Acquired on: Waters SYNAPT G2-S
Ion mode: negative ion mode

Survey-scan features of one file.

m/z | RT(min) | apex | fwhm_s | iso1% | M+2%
633.156 | 2.23 | 1.3e3 | 7 | - | -
456.988 | 2.23 | 9.7e2 | 5 | - | -
345.119 | 2.23 | 7.9e2 | 22 | - | -
157.013 | 2.23 | 4.2e2 | 8 | - | -
153.091 | 2.23 | 3.6e2 | 8 | - | -
327.109 | 2.25 | 3.7e3 | 6 | 27 | -
403.161 | 2.25 | 1.8e3 | 6 | - | -
340.093 | 2.25 | 1.0e3 | 6 | - | -
513.072 | 2.25 | 9.5e2 | 3 | - | -
529.012 | 2.25 | 4.0e2 | 12 | - | -
612.176 | 2.27 | 3.0e3 | 5 | 38 | -
261.125 | 2.27 | 1.4e3 | 5 | - | -
257.049 | 2.27 | 1.2e3 | 6 | - | -
291.959 | 2.27 | 1.1e3 | 7 | - | -
465.988 | 2.27 | 1.1e3 | 8 | - | -
334.133 | 2.27 | 7.8e2 | 6 | - | -
256.976 | 2.27 | 4.1e2 | 10 | - | -
379.091 | 2.28 | 3.3e3 | 3 | - | -
413.043 | 2.28 | 1.7e3 | 3 | - | -
137.061 | 2.28 | 1.7e3 | 13 | - | -
212.439 | 2.28 | 1.2e3 | 5 | - | -
309.106 | 2.28 | 1.0e3 | 4 | - | -
152.035 | 2.28 | 8.1e2 | 11 | - | -
212.427 | 2.28 | 7.5e2 | 4 | - | -
233.012 | 2.28 | 7.0e2 | 6 | - | -
120.045 | 2.28 | 6.4e2 | 9 | - | -
212.286 | 2.28 | 5.9e2 | 4 | - | -
149.061 | 2.28 | 5.2e2 | 4 | - | -
212.479 | 2.28 | 4.9e2 | 9 | - | -
167.035 | 2.30 | 3.1e3 | 5 | - | -
636.154 | 2.30 | 2.8e3 | 3 | 41 | -
254.103 | 2.30 | 2.7e3 | 3 | - | -
318.101 | 2.30 | 2.4e3 | 4 | - | -
675.105 | 2.30 | 2.1e3 | 4 | 39 | -
294.101 | 2.30 | 2.1e3 | 5 | - | -
378.160 | 2.30 | 1.4e3 | 7 | - | -
413.091 | 2.30 | 7.8e2 | 4 | - | -
212.469 | 2.30 | 6.0e2 | 5 | - | -
540.118 | 2.30 | 5.2e2 | 15 | - | -
212.486 | 2.30 | 4.6e2 | 6 | - | -
420.183 | 2.30 | 4.5e2 | 5 | - | -
114.027 | 2.30 | 4.2e2 | 5 | - | -
212.367 | 2.30 | 4.0e2 | 10 | - | -
375.085 | 2.30 | 4.0e2 | 17 | - | -
273.092 | 2.32 | 4.3e3 | 5 | - | -
207.066 | 2.32 | 2.3e3 | 3 | - | -
294.146 | 2.32 | 2.3e3 | 5 | - | -
248.096 | 2.32 | 1.9e3 | 5 | - | -
197.046 | 2.32 | 1.8e3 | 3 | - | -
274.002 | 2.32 | 1.2e3 | 10 | - | -
630.188 | 2.32 | 9.2e2 | 6 | - | -
304.122 | 2.32 | 8.0e2 | 14 | - | -
329.088 | 2.32 | 7.3e2 | 6 | - | -
344.185 | 2.32 | 5.0e2 | 7 | - | -
212.446 | 2.32 | 3.3e2 | 10 | - | -
376.144 | 2.33 | 2.7e3 | 3 | - | -
268.037 | 2.33 | 2.7e3 | 3 | - | -
614.192 | 2.33 | 2.2e3 | 4 | 34 | -
449.109 | 2.33 | 2.0e3 | 7 | - | -
462.968 | 2.33 | 1.9e3 | 11 | - | -
425.012 | 2.33 | 1.7e3 | 8 | - | -
403.160 | 2.33 | 1.6e3 | 5 | - | -
662.121 | 2.33 | 1.5e3 | 6 | - | -
397.115 | 2.33 | 8.8e2 | 3 | - | -
301.137 | 2.33 | 4.1e2 | 13 | - | -
596.138 | 2.33 | 4.0e2 | 7 | - | -
405.213 | 2.35 | 2.7e3 | 6 | 28 | -
461.073 | 2.35 | 1.8e3 | 6 | 25 | -
290.107 | 2.35 | 1.6e3 | 8 | - | -
153.019 | 2.35 | 1.5e3 | 7 | - | -
297.062 | 2.35 | 1.3e3 | 9 | - | -
121.029 | 2.35 | 1.0e3 | 5 | - | -
674.082 | 2.35 | 9.2e2 | 8 | - | -
383.139 | 2.35 | 7.3e2 | 6 | - | -
209.083 | 2.35 | 4.9e2 | 7 | - | -
377.182 | 2.35 | 3.7e2 | 7 | - | -
263.004 | 2.37 | 2.9e3 | 15 | - | -
352.143 | 2.37 | 2.0e3 | 6 | - | -
661.173 | 2.37 | 1.6e3 | 5 | - | -
375.168 | 2.37 | 7.6e2 | 7 | - | -
364.048 | 2.37 | 7.0e2 | 5 | - | -
367.103 | 2.37 | 6.4e2 | 7 | - | -
433.115 | 2.37 | 4.3e2 | 8 | - | -
274.076 | 2.37 | 3.7e2 | 10 | - | -
292.121 | 2.37 | 3.2e2 | 7 | - | -
389.182 | 2.39 | 1.8e3 | 5 | - | -
172.098 | 2.39 | 1.7e3 | 5 | - | -
523.182 | 2.39 | 1.6e3 | 5 | - | -
365.182 | 2.39 | 1.5e3 | 5 | - | -
270.992 | 2.39 | 1.5e3 | 13 | - | -
609.147 | 2.39 | 1.4e3 | 5 | - | -
285.134 | 2.39 | 1.3e3 | 7 | - | -
331.138 | 2.39 | 1.1e3 | 9 | - | -
419.193 | 2.39 | 1.0e3 | 6 | - | -
181.014 | 2.39 | 8.1e2 | 5 | - | -
495.999 | 2.39 | 7.8e2 | 12 | - | -
282.968 | 2.39 | 5.3e2 | 14 | - | -
374.128 | 2.39 | 4.7e2 | 8 | - | -
822.155 | 2.39 | 3.7e2 | 5 | - | -
160.040 | 2.41 | 3.4e3 | 11 | - | -
157.050 | 2.41 | 1.8e3 | 4 | - | -
113.060 | 2.41 | 1.5e3 | 4 | - | -
169.087 | 2.41 | 1.4e3 | 4 | - | -
137.024 | 2.41 | 1.1e3 | 6 | - | -
595.130 | 2.41 | 1.1e3 | 6 | - | -
199.098 | 2.41 | 9.5e2 | 8 | - | -
261.134 | 2.41 | 7.5e2 | 9 | - | -
228.088 | 2.41 | 5.8e2 | 11 | - | -
302.034 | 2.41 | 5.6e2 | 11 | - | -
247.029 | 2.41 | 4.9e2 | 4 | - | -
347.135 | 2.43 | 4.5e3 | 8 | 20 | -
483.097 | 2.43 | 2.7e3 | 11 | - | -
353.034 | 2.43 | 2.3e3 | 18 | 25 | -
321.155 | 2.43 | 2.2e3 | 6 | - | -
203.129 | 2.43 | 2.2e3 | 4 | - | -
628.172 | 2.43 | 1.4e3 | 5 | - | -
361.114 | 2.43 | 1.3e3 | 6 | - | -
565.120 | 2.43 | 1.2e3 | 3 | - | -
245.139 | 2.43 | 1.2e3 | 5 | - | -
281.115 | 2.43 | 1.0e3 | 3 | - | -
425.168 | 2.43 | 5.7e2 | 7 | - | -
351.018 | 2.43 | 4.6e2 | 19 | - | -
637.105 | 2.43 | 4.4e2 | 14 | - | -
482.001 | 2.43 | 3.1e2 | 6 | - | -
259.028 | 2.45 | 3.1e3 | 4 | - | -
463.087 | 2.45 | 1.2e3 | 7 | - | -
171.102 | 2.45 | 9.9e2 | 8 | - | -
282.989 | 2.45 | 6.7e2 | 8 | - | -
838.154 | 2.45 | 6.1e2 | 4 | - | -
301.038 | 2.45 | 5.4e2 | 6 | - | -
353.129 | 2.45 | 4.0e2 | 8 | - | -
593.072 | 2.45 | 3.6e2 | 30 | - | -
167.071 | 2.45 | 3.3e2 | 24 | - | -
622.113 | 2.45 | 3.2e2 | 9 | - | -
297.007 | 2.45 | 2.5e2 | 5 | - | -
625.141 | 2.47 | 3.7e3 | 9 | 23 | -
279.018 | 2.47 | 2.7e3 | 5 | - | -
431.193 | 2.47 | 1.7e3 | 4 | - | -
389.145 | 2.47 | 1.1e3 | 6 | - | -
276.091 | 2.47 | 8.8e2 | 6 | - | -
333.155 | 2.47 | 7.2e2 | 7 | - | -
364.019 | 2.47 | 3.3e2 | 13 | - | -
329.161 | 2.47 | 2.4e2 | 4 | - | -
336.072 | 2.48 | 3.9e3 | 3 | - | -
239.997 | 2.48 | 3.7e3 | 10 | 16 | -
170.082 | 2.48 | 3.6e3 | 3 | - | -
157.086 | 2.48 | 2.1e3 | 4 | - | -
228.124 | 2.48 | 2.0e3 | 4 | - | -
537.199 | 2.48 | 1.9e3 | 4 | - | -
242.104 | 2.48 | 9.5e2 | 9 | - | -
345.041 | 2.48 | 9.4e2 | 13 | - | -
429.214 | 2.48 | 6.9e2 | 8 | - | -
211.097 | 2.48 | 5.6e2 | 14 | - | -
361.149 | 2.48 | 5.0e2 | 20 | - | -
419.121 | 2.48 | 4.4e2 | 4 | - | -
277.020 | 2.48 | 4.3e2 | 18 | - | -
427.197 | 2.48 | 3.5e2 | 7 | - | -
217.108 | 2.50 | 3.8e3 | 6 | 16 | -
456.157 | 2.50 | 3.6e3 | 6 | - | -
289.039 | 2.50 | 2.1e3 | 12 | 15 | -
290.107 | 2.50 | 1.8e3 | 5 | - | -
240.124 | 2.50 | 1.6e3 | 5 | - | -
453.081 | 2.50 | 1.6e3 | 4 | - | -
371.098 | 2.50 | 1.5e3 | 6 | - | -
308.117 | 2.50 | 1.2e3 | 9 | - | -
408.090 | 2.50 | 3.9e2 | 9 | - | -
278.106 | 2.50 | 3.1e2 | 6 | - | -
131.071 | 2.52 | 3.7e3 | 3 | - | -
677.119 | 2.52 | 3.4e3 | 4 | - | -
222.077 | 2.52 | 3.3e3 | 4 | - | -
229.144 | 2.52 | 3.0e3 | 3 | - | -
195.102 | 2.52 | 2.4e3 | 4 | - | -
666.090 | 2.52 | 1.6e3 | 4 | - | -
149.024 | 2.52 | 1.1e3 | 4 | - | -
131.037 | 2.52 | 1.0e3 | 7 | - | -
144.045 | 2.52 | 1.0e3 | 8 | - | -
699.101 | 2.52 | 1.0e3 | 4 | 26 | -
437.147 | 2.52 | 9.5e2 | 4 | - | -
399.039 | 2.52 | 7.1e2 | 23 | - | -
229.017 | 2.52 | 6.8e2 | 8 | - | -
243.032 | 2.52 | 4.1e2 | 5 | - | -
216.005 | 2.52 | 3.8e2 | 11 | - | -
346.133 | 2.52 | 3.5e2 | 10 | - | -
405.176 | 2.52 | 3.3e2 | 14 | - | -
179.035 | 2.53 | 2.8e3 | 13 | - | -
371.135 | 2.53 | 2.5e3 | 4 | - | -
427.071 | 2.53 | 1.7e3 | 12 | 21 | -
318.102 | 2.53 | 1.6e3 | 4 | - | -
127.076 | 2.53 | 1.5e3 | 4 | - | -
258.134 | 2.53 | 1.4e3 | 7 | - | -
833.290 | 2.53 | 1.2e3 | 4 | 36 | -
401.147 | 2.53 | 1.1e3 | 8 | - | -
178.027 | 2.53 | 9.4e2 | 9 | - | -
835.306 | 2.53 | 9.0e2 | 3 | 49 | -
235.119 | 2.53 | 8.6e2 | 8 | - | -
287.150 | 2.53 | 8.1e2 | 25 | - | -
535.113 | 2.53 | 7.4e2 | 5 | - | -
171.066 | 2.53 | 7.3e2 | 6 | - | -
624.171 | 2.53 | 7.2e2 | 4 | - | -
155.107 | 2.53 | 6.9e2 | 8 | - | -
